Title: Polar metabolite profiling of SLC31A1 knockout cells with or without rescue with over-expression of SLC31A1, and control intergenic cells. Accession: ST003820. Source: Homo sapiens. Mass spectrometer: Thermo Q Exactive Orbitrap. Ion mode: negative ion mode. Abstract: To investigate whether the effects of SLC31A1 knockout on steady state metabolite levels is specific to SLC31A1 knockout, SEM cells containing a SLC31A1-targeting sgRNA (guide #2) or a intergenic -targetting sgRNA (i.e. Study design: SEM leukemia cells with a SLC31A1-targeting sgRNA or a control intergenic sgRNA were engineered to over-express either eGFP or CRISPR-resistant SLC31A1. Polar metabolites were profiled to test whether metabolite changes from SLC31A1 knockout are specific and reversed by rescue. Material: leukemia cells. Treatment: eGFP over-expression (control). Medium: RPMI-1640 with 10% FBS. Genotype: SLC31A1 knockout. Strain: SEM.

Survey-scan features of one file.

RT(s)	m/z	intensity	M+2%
431	174.041	1.9e6	-
431	387.938	1.3e6	-
431	362.042	9.9e5	-
431	316.739	5.7e5	-
431	345.008	5.4e5	-
431	161.016	4.6e5	-
431	391.994	4.6e5	-
431	110.991	4.2e5	-
431	94.030	3.9e5	-
431	221.007	3.0e5	-
432	362.054	4.6e5	-
433	556.982	3.3e6	-
433	215.838	1.4e6	-
433	122.991	8.5e5	-
433	96.978	8.4e5	-
433	198.934	6.8e5	-
433	342.960	5.3e5	-
433	270.007	4.9e5	-
433	243.932	4.9e5	-
433	161.003	4.7e5	-
433	216.945	4.0e5	-
433	330.027	3.8e5	-
433	343.011	3.5e5	-
434	387.821	2.0e6	52
434	192.051	1.8e6	-
434	80.965	1.5e6	-
434	151.026	1.1e6	-
434	217.836	7.2e5	-
434	226.830	3.4e5	-
434	152.035	3.0e5	-
434	303.975	3.0e5	-
435	304.036	9.3e5	-
435	522.878	4.9e5	-
435	327.959	3.3e5	-
436	76.970	2.3e6	-
436	360.971	1.1e6	-
436	166.054	1.1e6	-
436	361.023	8.7e5	-
436	153.990	3.4e5	-
436	359.975	3.3e5	-
